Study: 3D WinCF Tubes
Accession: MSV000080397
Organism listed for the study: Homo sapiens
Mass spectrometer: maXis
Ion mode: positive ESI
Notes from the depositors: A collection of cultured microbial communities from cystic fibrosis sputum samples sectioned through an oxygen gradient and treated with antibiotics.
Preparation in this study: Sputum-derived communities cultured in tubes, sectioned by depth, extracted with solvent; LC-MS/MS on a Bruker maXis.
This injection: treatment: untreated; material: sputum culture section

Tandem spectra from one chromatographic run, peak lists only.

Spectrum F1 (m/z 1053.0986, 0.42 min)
86.0918;63
112.8992;101
130.0838;114
131.1179;57
132.1024;125
136.0634;96
147.9765;61
190.0109;53
208.0130;62
247.0096;79
688.7817;60
921.3757;62
922.0084;999
923.0086;113
924.0114;98

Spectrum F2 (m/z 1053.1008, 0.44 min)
129.0536;61
130.0922;50
132.1026;127
136.0600;85
190.0309;52
210.0161;53
862.7315;54
922.0094;999
923.0108;247
923.9955;39

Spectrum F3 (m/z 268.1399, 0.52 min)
82.0402;52
83.0589;52
94.0370;74
99.0395;88
104.0106;48
110.0324;120
111.0366;48
112.0591;47
117.0717;49
119.0322;122
120.0064;51
120.0369;50
121.0586;84
132.1022;64
135.0300;287
136.0569;134
137.0453;999
138.0295;39
138.0486;89
141.0606;44
152.0562;323
153.0414;81
211.1084;32

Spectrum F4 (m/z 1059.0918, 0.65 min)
112.8941;54
118.8378;60
121.0631;598
122.0653;134
138.0902;999
139.0908;40
251.0658;50
307.0474;37
922.0131;203
923.0201;48
924.0059;53

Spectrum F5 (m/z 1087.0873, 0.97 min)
118.9397;52
166.0862;247
168.0363;52
291.0554;52
306.0596;129
307.0548;49
922.0103;999
922.1154;47
922.1854;51
923.0154;122
943.9642;40

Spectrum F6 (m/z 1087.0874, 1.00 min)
120.0783;62
166.0871;154
167.0880;50
168.0014;53
168.0415;82
265.0812;51
275.0781;48
290.0828;66
291.0496;46
304.6700;66
306.0558;51
922.0070;999
922.1459;59
922.1990;41
923.0135;251
924.0178;116

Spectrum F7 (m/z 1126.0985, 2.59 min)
118.0634;135
133.1047;130
146.0581;110
147.0617;132
159.0860;132
187.9593;166
188.0699;823
188.0983;105
189.0724;121
205.0957;999
206.0972;217
210.0480;123
222.0883;91
227.0910;128
366.1452;94
367.1462;107
384.1940;96
471.2010;114
515.1448;87
580.2834;94
596.2318;112
658.3105;96
718.1262;100
776.9258;87
815.2184;148
816.1324;112
834.2680;144
873.2909;91
889.0879;119
921.7510;103
922.0175;166
922.9946;96
967.6750;107
1041.9272;103
1066.5110;114
1072.3290;100

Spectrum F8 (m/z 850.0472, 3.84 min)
130.1059;160
138.0531;170
159.1185;250
176.0615;160
199.0746;160
239.1135;136
296.0782;120
345.1800;154
364.9403;154
379.1028;126
397.2276;154
409.0643;139
448.7646;163
450.6954;154
474.9581;126
481.2299;170
512.1982;130
558.2193;151
566.0304;126
574.2131;151
598.2866;157
604.3309;157
639.9467;123
644.1525;148
654.3331;120
681.9495;117
691.7958;154
704.9865;139
707.0200;139
733.2480;136
736.0659;130
768.8571;142
800.1459;136
807.9971;999
808.0656;148
810.2878;173

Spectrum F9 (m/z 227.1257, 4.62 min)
68.0449;75
92.0439;49
102.0344;63
121.9438;75
125.0387;62
127.0404;48
128.0453;86
129.0497;90
130.0432;84
130.9553;81
133.0634;40
133.0955;45
137.0436;64
145.0891;84
147.0622;76
152.0488;191
153.0483;170
154.0582;66
156.0765;57
159.0684;65
170.0585;112
171.0563;121
178.0612;69
178.2310;63
179.0600;999
180.0602;302
181.0593;48
181.0820;57
183.0695;43
184.0951;49
197.0748;63
207.0566;127
208.0533;82
210.0883;39
212.0563;70
219.0390;47

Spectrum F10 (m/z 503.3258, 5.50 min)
114.0290;60
125.1586;89
147.0591;62
167.9565;62
174.8397;81
184.1010;64
196.0708;58
202.1123;76
203.0601;76
213.0867;80
216.9020;70
240.2274;58
243.1602;55
244.1703;999
245.1751;291
246.1731;58
255.1485;68
256.0829;62
258.1452;84
260.1633;425
261.1699;89
266.1526;87
268.9945;83
274.2592;70
299.7733;80
308.0066;65
308.9738;83
319.1188;70
348.9720;89
372.8853;69
381.0015;61
382.0615;73
407.9994;61
408.9114;58
453.2011;73
476.0328;62

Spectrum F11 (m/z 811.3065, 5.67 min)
184.0749;95
191.0075;30
200.8624;55
214.7877;31
238.9076;49
247.0817;43
291.9132;33
319.9505;37
396.8068;38
398.7534;40
409.1615;85
410.1690;62
417.3356;34
424.3127;38
424.6731;33
425.0624;32
425.1353;999
425.2047;79
426.1412;262
426.2138;40
427.1374;188
428.1344;78
428.8598;40
439.1983;38
440.3196;31
488.2588;43
549.0399;45
554.2128;31
554.8400;32
559.1185;41
594.9753;34
614.9126;37
678.9473;44
705.1661;49
723.0353;37
808.7101;32

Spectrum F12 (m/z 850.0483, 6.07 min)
119.1002;41
134.9987;61
135.0790;74
157.1437;48
206.0481;47
265.2195;56
392.0809;46
412.1859;47
415.1656;47
415.2072;144
416.2177;51
431.1451;49
435.8633;47
436.1664;47
436.8018;47
436.8391;47
437.0511;47
437.1933;999
437.9450;42
438.2001;300
439.1993;63
453.1800;46
459.9461;63
467.2177;54
486.2357;42
490.8490;44
543.9047;53
611.8107;44
634.4319;43
654.4091;56
661.5988;42
689.1653;42
745.0616;47
808.0004;140
808.1048;70
809.0033;116

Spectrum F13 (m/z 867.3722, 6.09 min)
122.0887;25
135.0058;25
183.1530;41
225.9860;25
284.1573;30
298.7900;25
313.1248;22
336.3001;28
337.7382;25
339.2999;22
341.2140;24
381.1918;28
385.9688;25
392.2583;26
394.0635;28
409.1810;24
437.1945;23
438.1934;25
453.1064;27
453.1689;999
454.0905;31
454.1700;271
454.2288;24
454.4803;25
455.1671;130
455.2274;29
456.1733;48
456.4700;23
457.2050;24
459.9634;26
459.9933;27
571.8767;26
607.8055;24
703.9261;27
704.5961;26
808.9192;27

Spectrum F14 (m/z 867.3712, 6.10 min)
137.0320;22
197.1217;26
254.0703;24
280.8397;21
321.9733;18
337.2818;16
362.7487;28
380.1718;21
394.0714;23
415.2064;17
437.1888;31
449.5104;18
450.3495;16
450.4465;19
452.8503;18
453.1678;999
453.2729;37
454.1718;234
454.2263;40
455.1673;126
457.3028;20
457.9818;19
471.1147;21
473.0280;24
487.2008;20
505.1150;25
585.9235;20
593.0907;23
598.1992;18
653.9570;24
690.9022;22
725.7817;21
737.8901;22
797.3765;17
837.9351;22
852.6144;17

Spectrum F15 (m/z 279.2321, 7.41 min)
55.9518;144
58.0591;129
92.0591;98
98.9804;92
105.0656;111
107.0822;122
115.0545;87
117.0676;140
118.0720;70
121.0268;365
121.0979;153
122.9755;129
123.0328;107
128.0620;77
140.1468;111
149.0228;999
149.0693;116
150.0235;133
151.9975;72
154.9402;192
155.0971;135
161.0451;50
172.9603;114
179.0813;98
180.9563;87
184.0850;55
191.0817;181
203.0829;79
204.0926;135
217.0954;79
218.1159;72
219.1152;101
221.1088;101
226.0936;140
237.1136;149
271.1278;85

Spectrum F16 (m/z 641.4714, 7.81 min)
86.0937;17
101.0418;22
107.0513;26
112.0466;18
127.1479;23
161.0954;23
174.9869;19
184.0716;18
200.0967;17
207.0594;16
268.9130;16
269.2654;22
281.2440;20
289.8822;23
297.1770;17
298.2677;21
301.0446;21
321.2398;102
322.2455;51
341.2982;18
343.2215;999
343.3320;19
344.2246;202
344.2596;67
345.1769;16
345.2387;196
346.2426;54
346.2842;16
347.2495;18
359.2160;28
384.2482;16
405.2696;16
503.3871;17
510.1845;21
585.3032;18
595.4453;17

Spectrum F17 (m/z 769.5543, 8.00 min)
78.9585;132
97.0673;171
105.0696;200
120.9674;185
143.0800;145
164.0121;150
164.9559;150
184.0746;683
206.0660;148
235.1768;161
264.2653;308
265.2702;142
266.2726;150
274.0947;179
292.1610;140
330.2811;137
338.3265;166
341.3276;187
342.3236;137
365.0655;161
428.2484;148
435.1706;145
436.3366;140
437.3795;145
528.4441;137
542.4871;166
605.5530;245
607.4426;134
609.5070;227
610.0518;187
626.5230;198
627.5417;999
628.5264;293
629.5461;185
647.5723;137
767.5181;153

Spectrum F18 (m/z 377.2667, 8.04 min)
87.0257;541
88.9501;593
143.0918;572
145.0890;635
159.1209;718
167.0842;552
181.0764;385
182.0782;406
184.0721;999
189.0726;572
190.0113;718
196.0992;458
197.1019;697
251.1475;510
264.2723;635
265.1740;541
269.1150;385
304.1462;427
341.3678;458
363.1800;572

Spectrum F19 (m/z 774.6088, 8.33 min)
116.8762;62
155.0203;89
176.9541;76
180.0935;73
184.0724;999
185.0766;188
195.0000;160
196.0040;69
237.8855;89
246.0734;81
252.2705;69
264.2643;142
314.2725;67
334.3128;75
354.2988;67
385.2629;61
437.1467;82
452.8416;64
463.0165;69
465.1491;64
470.2993;60
515.3160;60
519.2562;60
575.6332;64
578.5127;75
592.5240;71
601.5276;85
603.5274;100
604.5164;69
627.5607;67
653.6161;64
755.6329;72
758.5709;107
770.5665;154
772.5419;106
772.5983;108

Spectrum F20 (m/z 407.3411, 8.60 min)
104.1060;29
124.9980;44
133.0725;23
182.0833;155
182.1105;26
184.0729;140
184.0970;41
185.0084;37
185.0760;29
188.1499;24
195.0896;53
196.1627;30
209.2017;22
212.0665;20
233.1630;26
235.2225;27
237.1471;36
264.2676;86
265.2874;21
272.9867;27
273.7953;29
279.1796;30
288.7934;25
321.2280;30
323.6624;22
334.3128;33
348.4189;32
350.1093;24
353.3228;20
356.7349;30
365.3237;24
377.6680;23
381.2498;25
386.3552;25
386.9924;29
407.3412;999

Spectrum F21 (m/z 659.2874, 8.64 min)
93.0651;75
99.0872;93
124.0802;111
151.0099;84
182.0785;72
184.0739;90
201.0287;86
204.0908;93
264.2666;83
276.1127;68
309.2466;86
310.3067;67
377.1470;90
381.2074;72
394.1385;89
394.3043;92
395.0941;67
401.2980;75
463.8298;68
488.2896;104
511.3575;68
521.4579;81
544.1509;80
567.3603;84
573.3514;89
582.2509;102
583.2539;141
584.2342;72
592.5196;74
618.5114;70
638.3166;81
639.3049;112
644.4655;68
654.1147;81
656.4910;77
659.2896;999

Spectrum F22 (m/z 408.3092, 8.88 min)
64.9777;243
82.0638;197
94.0631;160
108.0389;160
108.0554;223
120.0785;163
125.0009;197
126.0320;203
127.0069;151
137.1240;174
140.0692;186
166.9920;143
172.9159;188
172.9917;168
179.1213;160
182.0826;297
183.0911;157
184.0720;999
185.0851;217
188.1474;171
195.0956;171
222.1802;174
250.1756;154
251.1889;168
262.0759;137
262.2518;157
264.2664;520
265.2802;186
266.1730;388
266.2826;160
266.3215;180
267.1039;171
342.0261;151
346.2039;137
365.2785;177
382.4077;140

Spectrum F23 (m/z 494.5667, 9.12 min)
165.0887;125
177.1181;90
179.1770;108
184.0741;104
187.0255;156
224.1101;88
229.0171;111
229.1525;127
242.2466;113
252.8485;81
271.1310;113
271.3208;96
284.2878;77
286.1914;88
294.3089;94
307.1107;165
325.1375;85
331.1437;136
337.1976;100
343.8037;94
364.1772;100
368.3238;83
400.2829;85
402.3257;98
408.4251;111
420.2684;83
432.3392;113
437.1176;113
444.3999;106
451.3242;79
459.3580;79
474.7153;85
480.5715;96
484.2564;104
491.3839;92
494.5656;999

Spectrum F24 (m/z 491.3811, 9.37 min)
106.0724;482
113.1476;517
123.0944;643
125.0007;528
147.1169;505
162.0556;632
162.8790;746
163.0719;448
167.1176;781
176.0640;597
177.1207;804
208.0933;494
211.0862;586
238.2626;689
242.2491;609
242.2768;459
259.0977;620
259.1489;700
265.0801;505
269.8591;632
270.3197;551
303.2940;517
332.3021;562
336.2425;643
336.2855;448
363.4301;666
386.2027;769
446.1530;551
447.1739;482
447.3757;528
449.3349;471
450.3551;643
482.3465;471
484.9782;528
488.3680;792
491.3798;999

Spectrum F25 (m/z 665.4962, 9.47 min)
87.0388;67
95.0837;73
96.0866;89
121.1000;81
140.1372;71
166.0939;70
229.1494;83
230.1435;63
252.2710;159
262.2977;101
264.2682;324
265.2615;83
265.2839;66
266.2750;65
282.2794;102
292.9327;85
353.2259;78
355.3583;80
409.2524;80
416.3653;96
464.2704;83
494.3519;72
495.2599;101
496.2631;110
503.5125;72
521.5117;76
522.5235;104
523.4736;185
537.2493;89
551.3248;105
590.4450;72
600.5931;66
630.6090;86
650.5956;65
663.4679;81
665.4942;999

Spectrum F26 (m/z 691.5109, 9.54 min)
104.1101;115
124.0868;101
137.0413;108
154.0837;88
165.1628;110
184.0731;999
185.0754;94
221.2240;140
222.1238;85
224.1608;103
225.1052;110
227.1439;99
238.2198;112
264.2700;175
291.2614;101
293.2017;175
353.2370;115
391.2588;106
547.4618;90
549.4788;90
549.5149;176
551.5139;90
552.5526;97
575.4971;90
591.4263;86
592.5338;101
594.5339;92
620.3664;92
627.5214;92
630.5826;115
658.4735;97
673.7000;90
679.5688;144
689.4869;130
689.6410;115
691.5173;817

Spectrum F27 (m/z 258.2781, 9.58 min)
83.0499;117
115.0501;100
118.0373;90
118.0676;119
121.0606;133
129.0535;123
129.9834;90
130.0672;113
132.0493;115
133.0505;147
143.0609;117
146.0606;381
147.0665;424
148.0636;113
153.0662;123
158.0595;113
162.0484;98
168.0801;108
171.7909;156
172.0738;94
175.0616;999
176.0620;188
177.0968;135
183.0909;129
186.0996;113
188.0756;227
189.0753;111
200.0797;131
200.1022;111
201.1525;125
202.0980;139
213.1098;92
214.0947;106
214.1238;111
230.1254;145
244.1344;102

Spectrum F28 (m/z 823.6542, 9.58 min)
86.0918;47
99.1148;60
100.1148;57
104.1019;44
135.1211;45
158.0895;57
174.1517;46
184.0723;310
184.0983;41
185.0724;95
195.0005;48
206.0509;41
249.1166;55
264.2684;84
304.0007;43
305.9806;150
401.3254;47
419.2175;45
420.3456;50
423.3222;999
424.3279;433
441.3317;178
442.3369;145
472.1243;41
493.3579;48
631.4210;51
639.5001;72
642.3621;43
660.6018;50
668.3699;45
764.5546;51
766.4907;52
769.4904;43
782.6144;41
783.5777;47
809.5178;51

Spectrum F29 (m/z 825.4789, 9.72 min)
47.0398;103
55.9012;84
104.1008;76
136.0772;96
146.9808;136
184.0732;999
184.7840;86
185.0804;134
198.1500;81
209.1049;89
225.1081;84
266.1169;84
304.9824;84
305.9800;862
306.0387;84
306.9782;126
307.2152;76
309.2428;86
392.7542;84
636.2707;86
639.4961;97
640.5079;82
648.4763;112
685.5304;78
685.6293;85
687.6203;134
708.5359;81
756.5288;163
770.4946;86
782.5647;90
783.5381;92
822.6412;134
822.7268;77
823.4853;86
823.5344;86
825.4802;186

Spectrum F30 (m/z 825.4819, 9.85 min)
80.8849;87
104.1048;97
163.0974;81
164.0075;81
184.0724;999
185.0740;105
186.0780;109
204.0897;100
204.1266;86
251.8697;86
264.2644;162
267.9861;103
283.9964;81
284.9989;89
288.1959;94
289.9829;167
305.9823;752
306.0249;134
306.9808;176
327.3493;84
333.9786;94
503.4096;87
512.4141;101
573.5082;92
625.5660;87
649.4404;89
687.6295;140
698.4643;86
756.5622;115
763.5134;97
769.4749;120
807.4554;86
821.5942;97
821.6651;97
822.6013;125
825.4874;245

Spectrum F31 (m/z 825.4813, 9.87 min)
120.9623;85
121.1023;143
146.9821;131
147.1123;94
148.0492;92
184.0723;654
185.0753;100
206.0482;135
266.0295;115
292.0219;85
303.9843;155
305.9803;999
306.2788;105
307.9789;151
355.1975;89
478.3345;112
542.5290;100
575.4999;90
581.3133;104
630.6039;94
645.5079;89
648.4688;108
649.4760;110
687.6508;85
689.6415;85
697.4750;151
707.5467;90
757.5616;140
758.1466;85
760.4910;107
802.4418;85
821.6066;177
822.5981;161
823.5752;85
823.6474;135
825.4829;312

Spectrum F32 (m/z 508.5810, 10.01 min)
89.0570;201
141.1628;105
142.9326;148
170.1845;133
176.0614;113
184.0740;74
208.7563;124
212.0983;124
225.2095;96
231.8263;68
236.1288;74
242.2806;100
254.2159;102
254.2793;140
258.2793;124
263.1451;72
265.2597;96
282.3271;105
285.3009;122
292.3071;94
324.1454;102
362.1619;98
370.1382;102
377.1814;120
427.2082;129
465.5306;81
468.3441;94
491.3732;92
492.5548;92
493.5524;79
494.5553;85
495.3646;89
505.6016;89
506.3439;98
506.5497;72
508.5809;999

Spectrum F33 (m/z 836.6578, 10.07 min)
62.9491;108
67.0808;130
86.0948;201
104.0980;104
183.8828;171
184.0738;999
185.0708;116
210.1028;106
229.9780;122
238.0574;106
289.0978;140
419.3280;110
525.3646;118
542.5110;189
577.5096;110
578.5037;112
579.5351;104
624.2397;104
632.5513;132
652.5855;220
656.4097;102
660.6488;114
669.5689;106
671.6382;122
681.4050;110
721.4527;116
722.4821;106
776.5422;128
779.6156;163
780.5627;216
782.5425;210
822.6992;171
832.5841;106
833.6728;110
834.6038;130
836.6566;848

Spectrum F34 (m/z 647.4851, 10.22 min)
184.0733;82
189.1082;91
191.1997;126
208.1334;104
213.9842;100
225.2155;82
229.1915;126
239.2455;109
247.2399;91
250.2569;79
262.2579;212
264.2681;257
282.2737;88
283.2831;117
297.2935;82
313.3180;93
333.2003;129
336.2163;86
352.2511;79
374.9378;97
381.2536;113
391.2428;109
408.3366;84
490.3557;115
491.4039;90
556.2170;95
591.4355;82
611.4910;100
627.4662;81
644.6118;79
644.6818;97
644.8888;99
645.4684;215
645.5991;151
645.7119;102
647.4799;999

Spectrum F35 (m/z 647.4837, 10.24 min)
109.1013;135
123.1142;124
160.1154;129
164.0023;133
166.0861;113
184.0703;122
224.0623;144
240.2550;153
245.0981;149
252.1061;117
252.2696;122
264.2685;460
265.2712;138
269.1541;115
282.2769;185
289.1784;129
293.2116;131
295.2677;135
333.2085;144
335.2184;201
336.2307;138
339.2994;126
377.2120;151
423.3504;151
463.3497;131
471.3686;120
480.1267;108
493.7905;131
509.3763;138
575.5140;108
607.0306;110
626.5601;147
630.7217;110
644.6111;178
645.4610;248
647.4784;999

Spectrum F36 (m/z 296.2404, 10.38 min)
98.0078;172
99.0128;552
99.0437;119
102.0323;151
102.0636;119
112.0194;177
114.0546;165
125.0187;151
127.0585;158
135.1075;149
141.0591;119
154.0617;147
157.0766;95
163.0621;95
168.1010;102
172.0870;130
173.0859;147
187.0829;107
196.1212;86
198.0902;142
199.1196;88
211.0866;128
213.1185;114
239.1260;133
252.2613;144
254.0958;100
254.1212;102
254.1750;84
256.1794;142
262.1211;114
262.8683;121
271.9273;84
277.1444;116
278.1016;105
294.2169;105
296.2415;999

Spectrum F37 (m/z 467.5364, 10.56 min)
85.0986;86
89.0607;90
95.0876;72
102.9873;72
142.9444;76
162.0467;61
162.0682;76
163.0135;72
186.1944;63
200.1950;63
207.0021;91
212.2314;50
213.1243;53
233.0627;59
242.2807;60
243.2921;74
256.2609;61
308.3380;81
316.1073;53
322.3495;153
323.3476;53
326.3056;88
327.1872;57
331.1507;51
368.3542;53
378.3209;52
385.3281;57
408.2521;59
425.3611;48
433.9437;55
452.3929;71
464.4330;48
465.1916;64
465.3374;55
465.6805;68
467.5365;999

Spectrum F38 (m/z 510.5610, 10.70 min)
109.0930;112
151.0098;104
174.1648;83
176.0667;196
177.1075;90
203.0657;125
212.1186;85
233.0234;85
238.9996;135
240.2705;110
242.2744;87
254.2743;90
256.2578;87
257.2676;83
258.2761;98
268.3004;108
291.2680;85
307.1245;94
310.3379;85
318.7921;81
319.7902;90
326.8263;94
336.7961;85
345.1281;89
348.2445;100
350.3175;85
381.3196;185
431.2895;85
470.3994;115
473.4037;83
492.5439;175
494.5862;92
506.8404;92
507.4806;137
508.5802;999
510.5658;402

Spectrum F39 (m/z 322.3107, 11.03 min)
93.0555;99
97.0489;300
104.9270;124
110.0585;115
112.0192;83
125.0296;160
141.8720;105
151.1198;126
184.0795;105
200.1417;85
208.0934;61
211.0979;111
214.1096;97
215.1140;83
217.0953;67
228.1305;124
234.0928;53
239.1226;118
249.1356;105
252.1347;115
263.1129;150
264.1458;91
266.1364;57
277.1175;61
320.1779;93
322.3084;999

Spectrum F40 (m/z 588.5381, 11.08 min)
93.0669;193
162.0606;135
176.0719;125
224.2856;173
240.0394;157
243.2220;157
246.8409;145
249.1323;196
270.2477;225
278.9271;167
280.2666;161
284.3178;173
285.2336;225
305.2982;128
310.3167;183
318.2527;151
319.6586;209
333.3029;222
366.2093;141
385.3125;132
397.3331;167
407.4252;173
408.8146;148
448.2927;173
473.4122;157
488.4998;141
511.6714;128
523.0244;154
531.3356;164
553.3981;135
585.5179;145
585.6028;241
586.5147;161
586.5751;164
586.7699;128
588.5447;999
